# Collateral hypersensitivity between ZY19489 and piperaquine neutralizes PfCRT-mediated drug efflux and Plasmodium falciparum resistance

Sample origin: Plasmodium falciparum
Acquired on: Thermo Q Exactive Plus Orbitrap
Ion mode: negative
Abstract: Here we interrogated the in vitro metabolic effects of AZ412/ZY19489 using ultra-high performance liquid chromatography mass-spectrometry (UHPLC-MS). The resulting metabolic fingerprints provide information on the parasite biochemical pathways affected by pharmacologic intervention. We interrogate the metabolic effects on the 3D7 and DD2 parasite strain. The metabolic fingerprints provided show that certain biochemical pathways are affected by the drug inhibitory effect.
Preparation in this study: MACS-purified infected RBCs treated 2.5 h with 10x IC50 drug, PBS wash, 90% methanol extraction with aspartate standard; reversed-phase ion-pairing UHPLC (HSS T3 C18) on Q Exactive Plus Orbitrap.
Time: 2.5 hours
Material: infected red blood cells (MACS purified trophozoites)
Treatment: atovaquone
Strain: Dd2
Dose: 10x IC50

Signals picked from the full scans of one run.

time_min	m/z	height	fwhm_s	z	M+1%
19.63	648.460	1.2e5	6	-	-
19.63	718.503	1.2e5	6	-	-
19.63	692.487	1.2e5	3	-	-
19.63	709.513	1.2e5	3	-	-
19.63	487.301	1.1e5	5	-	-
19.63	465.238	1.1e5	3	-	-
19.63	739.560	9.8e4	5	-	-
19.63	515.292	9.8e4	3	-	-
19.63	681.518	9.5e4	3	-	-
19.63	450.268	9.3e4	5	-	-
19.63	565.207	9.2e4	4	-	-
19.63	678.471	9.1e4	4	-	-
19.63	422.275	8.4e4	5	-	-
19.63	543.291	8.1e4	4	-	-
19.63	707.534	8.1e4	2	-	-
19.63	682.466	7.8e4	3	-	-
19.63	596.429	7.0e4	4	-	-
19.64	430.256	3.3e5	6	-	-
19.64	649.554	1.6e5	5	-	-
19.64	688.492	1.5e5	5	-	-
19.64	665.523	1.3e5	4	-	-
19.64	611.538	1.3e5	6	-	-
19.64	431.273	1.1e5	2	-	-
19.64	664.455	1.1e5	6	-	-
19.64	675.533	1.1e5	3	-	-
19.64	707.497	8.5e4	3	-	-
19.64	429.278	7.8e4	3	-	-
19.64	372.312	7.8e4	4	-	-
19.64	594.413	7.7e4	4	-	-
19.65	716.487	7.0e5	5	1	44
19.65	357.277	6.2e5	6	1	21
19.65	344.224	6.0e5	8	1	24
19.65	667.502	4.8e5	5	1	41
19.65	501.277	3.5e5	6	1	33
19.65	652.492	3.5e5	4	1	35
19.65	634.481	1.3e5	6	-	-
19.65	527.480	1.1e5	2	-	-
19.65	425.230	9.3e4	5	-	-
19.65	772.549	8.2e4	3	-	-
19.65	526.495	8.0e4	3	-	-
19.66	367.274	4.9e5	4	-	-
19.66	703.539	4.7e5	5	1	45
19.66	449.264	3.8e5	7	-	-
19.66	398.211	3.6e5	6	1	25
19.66	260.187	3.2e5	6	-	-
19.66	336.291	2.6e5	6	-	-
19.66	636.460	2.3e5	5	-	-
19.66	367.278	1.7e5	5	-	-
19.66	568.434	1.5e5	4	-	-
19.66	370.270	1.4e5	5	-	-
19.66	299.271	1.2e5	6	-	-
19.66	665.487	1.2e5	4	-	-
19.66	593.527	1.1e5	6	-	-
19.66	680.596	1.0e5	5	-	-
19.66	377.208	9.8e4	3	-	-
19.66	499.284	9.2e4	4	-	-
19.66	358.224	4.2e5	66	-	-
19.66	274.182	9.7e4	3	-	-
19.66	371.328	9.5e4	6	-	-
19.66	495.261	9.2e4	3	-	-
19.67	359.293	4.3e5	6	1	20
19.67	384.195	2.2e5	6	-	-
19.67	441.407	1.9e5	5	-	-
19.67	461.182	1.5e5	5	-	-
19.67	782.711	1.0e5	6	2	107
19.67	717.518	8.2e4	3	-	-
19.67	691.501	7.5e4	4	-	-
19.67	253.218	7.3e4	16	-	-
19.68	415.282	1.6e5	18	-	-
19.68	304.192	1.6e5	7	-	-
19.68	257.176	1.5e5	5	-	-
19.68	313.222	1.1e5	9	-	-
19.68	291.161	9.2e4	5	-	-
19.68	484.412	9.2e4	5	-	-
19.68	336.182	7.3e4	5	-	-
19.68	289.185	7.1e4	10	-	-
19.69	263.213	3.7e5	5	-	-
19.69	262.181	3.4e5	7	-	-
19.69	404.227	2.0e5	6	-	-
19.69	373.244	1.6e5	6	-	-
19.69	411.251	1.4e5	37	-	-
19.69	359.212	1.3e5	4	-	-
19.69	430.301	9.6e4	6	-	-
19.69	426.323	9.5e4	6	-	-
19.69	251.177	8.3e4	7	-	-
19.70	385.271	7.1e5	11	1	21
19.70	355.225	6.2e5	6	1	16
19.70	323.235	4.6e5	6	1	19
19.70	280.180	4.6e5	5	-	-
19.70	383.263	3.7e5	10	-	-
19.70	410.339	3.4e5	6	1	24
19.70	384.276	3.0e5	6	-	-
19.70	636.533	2.9e5	6	1	38
19.70	536.371	2.8e5	5	1	29
19.70	401.303	2.6e5	24	-	-
19.70	395.256	2.3e5	49	-	-
19.70	339.266	2.3e5	7	-	-
19.70	293.188	2.2e5	7	-	-
19.70	470.397	2.1e5	10	-	-
19.70	608.429	2.1e5	4	-	-
19.70	413.266	1.9e5	36	-	-
19.70	578.418	1.8e5	7	-	-
19.70	398.266	1.7e5	5	-	-
19.70	301.250	1.6e5	6	-	-
19.70	250.153	1.5e5	5	-	-
19.70	375.229	1.2e5	13	-	-
19.70	437.266	1.1e5	74	-	-
19.70	609.461	1.1e5	4	-	-
19.70	469.329	1.0e5	9	-	-
19.70	343.297	1.0e5	9	-	-
19.70	403.231	1.0e5	3	-	-
19.70	381.313	1.0e5	15	-	-
19.70	356.264	9.3e4	15	-	-
19.70	410.275	9.0e4	10	-	-
19.70	358.216	8.9e4	14	-	-
19.70	374.217	8.4e4	6	-	-
19.70	400.290	7.6e4	6	-	-
19.70	364.261	7.1e4	9	-	-
19.71	372.214	5.0e5	5	-	-
19.71	294.208	4.1e5	16	1	20
19.71	279.161	2.1e5	6	-	-
19.71	592.434	1.3e5	4	-	-
19.71	293.140	1.0e5	5	-	-
19.71	304.156	9.7e4	6	-	-
19.71	404.263	9.7e4	12	-	-
19.71	316.192	8.6e4	5	-	-
19.71	258.171	8.4e4	7	-	-
19.71	401.266	7.9e4	14	-	-
19.71	348.182	7.5e4	5	-	-
19.71	388.214	7.4e4	6	-	-
19.71	396.324	7.4e4	4	-	-
19.72	286.203	4.5e5	5	1	16
19.73	391.274	7.0e5	6	1	21
19.73	355.297	4.3e5	6	1	25
19.73	316.229	2.5e5	6	-	-
19.73	405.259	1.6e5	13	-	-
19.73	388.233	1.5e5	6	-	-
19.73	514.285	1.2e5	3	-	-
19.73	367.225	1.2e5	13	-	-
19.73	385.235	1.1e5	11	-	-
19.73	414.287	1.0e5	8	-	-
19.73	331.180	9.8e4	9	-	-
19.73	919.232	9.2e4	3	-	-
19.73	481.293	8.9e4	9	-	-
19.73	387.251	8.7e4	6	-	-
19.73	406.280	7.3e4	5	-	-
19.73	793.581	7.0e4	7	-	-
19.74	349.250	6.2e5	8	1	20
19.74	396.240	2.9e5	17	-	-
19.74	370.216	2.8e5	6	1	40
19.74	373.235	2.5e5	6	-	-
19.74	385.179	2.4e5	5	-	-
19.74	661.554	1.6e5	6	1	44
19.74	644.466	1.6e5	3	-	-
19.74	418.293	1.5e5	5	-	-
19.74	385.227	1.3e5	9	-	-
19.74	283.239	8.0e4	9	-	-
19.74	443.350	7.6e4	6	-	-
19.74	561.392	7.4e4	3	-	-
19.75	371.256	4.3e5	18	1	20
19.75	332.224	3.6e5	11	1	21
19.75	440.264	2.4e5	6	-	-
19.75	369.313	1.9e5	9	-	-
19.75	439.267	9.7e4	4	-	-
19.75	356.318	7.9e4	3	-	-
19.75	497.397	7.5e4	6	-	-
19.76	364.250	6.3e5	9	-	-
19.76	494.397	1.7e5	5	-	-
19.76	397.235	1.0e5	60	-	-
19.76	455.350	7.5e4	5	-	-
19.76	386.211	7.4e4	6	-	-
19.76	439.346	7.1e4	3	-	-
19.77	325.203	1.1e5	14	-	-
19.77	415.355	1.0e5	6	-	-
19.78	256.229	4.4e5	5	1	16
19.78	392.209	4.1e5	5	-	-
19.78	305.209	3.4e5	5	-	-
19.78	322.239	2.7e5	16	-	-
19.78	296.223	2.6e5	6	-	-
19.78	318.229	2.0e5	6	-	-
19.78	386.255	1.9e5	21	-	-
19.78	292.205	1.5e5	5	-	-
19.78	408.324	1.3e5	6	-	-
19.78	281.187	1.0e5	12	-	-
19.78	345.240	9.3e4	8	-	-
19.78	254.140	8.4e4	47	-	-
19.78	367.297	8.1e4	14	-	-
19.78	286.239	7.9e4	11	-	-
19.78	306.172	7.1e4	13	-	-
19.79	336.219	3.7e5	30	1	23
19.79	335.211	3.0e5	15	-	-
19.79	358.239	2.4e5	5	-	-
19.79	347.234	2.2e5	39	-	-
19.79	393.349	2.0e5	5	-	-
19.79	323.271	2.0e5	6	-	-
19.79	951.258	1.7e5	7	1	52
19.79	435.270	1.7e5	4	-	-
19.79	650.992	1.7e5	3	-	-
19.79	478.318	1.6e5	7	-	-
19.79	340.228	1.4e5	4	-	-
19.79	365.253	1.4e5	10	-	-
19.79	354.240	1.3e5	7	-	-
19.79	394.216	1.3e5	4	-	-
19.79	434.274	1.1e5	3	-	-
19.79	405.240	1.0e5	52	-	-
19.79	375.243	9.6e4	9	-	-
19.79	416.302	9.0e4	2	-	-
19.79	293.224	8.8e4	7	-	-
19.79	361.227	8.7e4	6	-	-
19.79	452.266	8.6e4	14	-	-
19.79	523.339	8.4e4	5	-	-
19.79	331.173	8.1e4	15	-	-
19.79	649.996	8.1e4	3	-	-
19.79	343.213	7.9e4	5	-	-
19.79	345.219	7.6e4	31	-	-
19.79	421.235	7.5e4	3	-	-
19.79	345.276	7.0e4	6	-	-
19.80	285.126	4.2e5	5	-	-
19.80	418.261	4.0e5	5	1	26
19.80	283.111	1.9e5	4	-	-
19.80	425.267	1.9e5	47	-	-
19.80	265.145	1.6e5	5	-	-
19.80	389.245	1.4e5	21	-	-
19.80	376.214	1.4e5	69	-	-
19.80	428.266	1.3e5	9	-	-
19.80	293.196	1.2e5	6	-	-
19.80	294.219	1.1e5	6	-	-
19.80	306.185	8.4e4	8	-	-
19.80	361.214	7.7e4	14	-	-
19.81	275.187	6.4e5	6	1	18
19.82	390.230	2.1e5	17	-	-
19.82	431.313	1.8e5	18	-	-
19.82	316.169	1.7e5	6	-	-
19.82	307.203	1.6e5	7	-	-
19.82	526.496	1.3e5	5	-	-
19.82	426.298	8.9e4	5	-	-
19.82	407.269	8.8e4	10	-	-
19.82	341.209	8.3e4	10	-	-
19.82	385.243	8.2e4	2	-	-
19.83	251.153	6.7e5	5	1	15
19.83	464.302	5.3e5	5	1	30
19.83	330.185	4.6e5	5	1	18
19.83	459.203	2.9e5	5	-	-
19.83	362.282	2.8e5	5	-	-
19.83	365.197	2.3e5	5	-	-
19.83	467.266	2.2e5	4	-	-
19.83	431.221	1.4e5	5	-	-
19.83	362.245	1.3e5	7	-	-
19.83	317.245	1.1e5	4	-	-
19.83	276.197	1.0e5	11	-	-
19.83	423.251	9.8e4	65	-	-
19.83	376.233	8.6e4	3	-	-
19.83	361.250	8.3e4	19	-	-
19.83	445.272	7.6e4	58	-	-
19.83	393.248	7.4e4	7	-	-
19.83	818.594	7.0e4	8	-	-
19.83	521.360	7.0e4	5	-	-
19.84	463.282	1.2e5	47	-	-
19.84	452.339	9.6e4	3	-	-
19.84	650.476	8.8e4	9	-	-
19.84	448.271	8.5e4	11	-	-
19.85	607.506	2.0e5	7	-	-
19.85	449.174	1.5e5	5	-	-
19.85	722.559	1.1e5	3	-	-
19.85	440.339	1.1e5	2	-	-
19.85	373.227	1.1e5	4	-	-
19.85	285.227	1.1e5	5	-	-
19.85	326.265	9.5e4	3	-	-
19.85	398.275	8.8e4	14	-	-
19.85	394.271	8.0e4	12	-	-
19.85	269.224	7.8e4	9	-	-
19.85	318.185	6.9e5	5	1	18
19.85	330.229	6.5e5	16	1	19
19.85	621.522	6.0e5	5	1	36
19.85	740.512	5.7e5	4	1	48
19.85	262.145	3.7e5	5	1	24
19.85	290.177	3.2e5	14	-	-
19.85	509.360	1.6e5	6	-	-
19.85	255.197	1.3e5	9	-	-
19.85	309.255	1.1e5	5	-	-
19.85	307.156	9.8e4	3	-	-
19.85	680.596	9.8e4	3	-	-
19.85	429.334	8.9e4	15	-	-
19.85	431.256	8.6e4	29	-	-
19.85	443.386	8.3e4	3	-	-
19.85	350.282	7.6e4	3	-	-
19.85	542.480	7.6e4	2	-	-
19.86	291.161	6.8e5	5	1	21
19.86	431.335	5.8e5	6	1	16
19.86	457.402	5.2e5	6	1	27
19.86	408.310	4.9e5	5	1	24
19.86	595.506	2.7e5	4	1	31
19.86	597.522	1.6e5	4	-	-
19.86	636.533	1.6e5	5	-	-
19.86	611.539	1.4e5	3	-	-
19.86	433.357	1.2e5	4	-	-
19.86	649.554	1.1e5	5	-	-
19.86	460.324	1.0e5	3	-	-
19.86	386.328	9.9e4	4	-	-
19.86	304.169	8.8e4	4	-	-
19.86	415.261	7.8e4	19	-	-
19.86	640.528	7.8e4	5	-	-
19.86	378.266	7.1e4	5	-	-
19.87	277.145	6.5e5	5	1	16
19.87	653.621	3.7e5	4	1	46
19.87	510.228	1.9e5	5	-	-
19.87	422.295	1.9e5	6	-	-
19.87	392.317	1.5e5	9	-	-
19.87	692.560	1.3e5	4	-	-
19.87	281.176	1.3e5	6	-	-
19.87	647.538	1.0e5	2	-	-
19.87	446.347	7.8e4	3	-	-
19.88	403.274	3.5e5	5	1	20
19.88	543.363	3.0e5	5	-	-
19.88	430.293	1.5e5	5	-	-
19.88	311.187	1.4e5	5	-	-
19.88	664.492	1.2e5	5	-	-
19.88	419.256	1.2e5	55	-	-
19.88	627.533	1.1e5	3	-	-
19.88	675.603	1.0e5	2	-	-
19.88	356.318	9.5e4	5	-	-
19.88	640.565	9.3e4	2	-	-
19.89	439.355	6.0e5	10	1	23
19.89	349.227	5.2e5	5	-	-
19.89	265.181	4.6e5	5	-	-
19.89	427.318	4.1e5	6	1	24
19.89	365.245	4.1e5	52	-	-
19.89	515.368	2.7e5	8	-	-
19.89	346.203	2.7e5	9	-	-
19.89	662.585	2.3e5	5	1	41
19.89	351.224	1.8e5	5	-	-
19.89	329.209	1.4e5	5	-	-
19.89	542.367	1.3e5	5	-	-
19.89	463.338	1.2e5	3	-	-
19.89	514.372	1.2e5	8	-	-
19.89	283.203	9.8e4	15	-	-
19.89	376.246	8.6e4	3	-	-
19.89	684.616	8.0e4	3	-	-
19.89	478.301	7.5e4	3	-	-
19.90	373.271	5.0e5	7	1	22
19.90	487.301	4.8e5	4	1	20
19.90	372.276	3.4e5	5	-	-
19.90	328.250	2.9e5	6	-	-
19.90	486.305	2.4e5	4	-	-
19.90	389.319	8.4e4	3	-	-
19.91	313.250	7.2e5	6	1	20
19.91	421.272	5.3e5	7	1	26
19.91	342.265	1.5e5	7	-	-
19.91	579.473	1.0e5	3	-	-
19.91	251.166	9.6e4	8	-	-
19.91	277.192	8.4e4	27	-	-
19.91	424.355	7.9e4	3	-	-
19.92	314.234	4.4e5	6	1	24
19.92	263.213	3.8e5	5	-	-
19.92	557.491	3.6e5	4	1	38
19.92	422.340	2.1e5	5	-	-
19.92	499.376	2.1e5	5	-	-
19.92	531.402	1.7e5	5	-	-
19.92	540.402	1.7e5	5	-	-
19.92	258.208	9.4e4	6	-	-
19.92	413.275	8.4e4	7	-	-
19.92	391.269	8.1e4	4	-	-
19.92	375.251	7.9e4	3	-	-
19.92	350.921	7.2e4	14	-	-
19.92	311.198	7.1e4	10	-	-
19.93	485.397	4.6e5	4	1	26
19.93	544.434	2.5e5	3	-	-
19.93	501.392	1.9e5	5	-	-
19.93	553.423	1.6e5	5	-	-
19.93	554.418	1.2e5	4	-	-
19.93	600.460	9.7e4	2	-	-
19.93	499.412	9.4e4	3	-	-
19.93	481.365	8.6e4	3	-	-
19.93	402.265	7.9e4	4	-	-
19.94	503.407	5.4e5	3	1	28
19.94	525.392	3.2e5	5	1	27
19.94	334.209	2.8e5	5	-	-
19.94	581.418	2.2e5	4	-	-
19.94	584.465	1.9e5	5	-	-
19.94	326.165	1.9e5	5	-	-
19.94	459.345	1.6e5	5	-	-
19.94	494.397	1.3e5	6	-	-
19.94	598.445	1.2e5	4	-	-
19.94	556.434	1.1e5	4	-	-
19.94	542.418	1.1e5	3	-	-
19.94	551.407	8.5e4	3	-	-
19.94	610.445	7.7e4	3	-	-
19.94	694.576	7.6e4	2	-	-
19.95	512.408	6.4e5	4	1	31
19.95	483.343	4.5e5	4	1	24
19.95	588.486	3.7e5	5	1	37
19.95	511.376	3.6e5	5	1	32
19.95	514.423	2.9e5	4	-	-
19.95	291.198	2.7e5	5	-	-
19.95	596.465	2.5e5	5	1	32
19.95	317.201	2.2e5	5	-	-
19.95	582.450	1.6e5	6	-	-
19.95	529.386	1.5e5	5	-	-
19.95	389.303	1.5e5	5	-	-
19.95	583.434	1.4e5	5	-	-
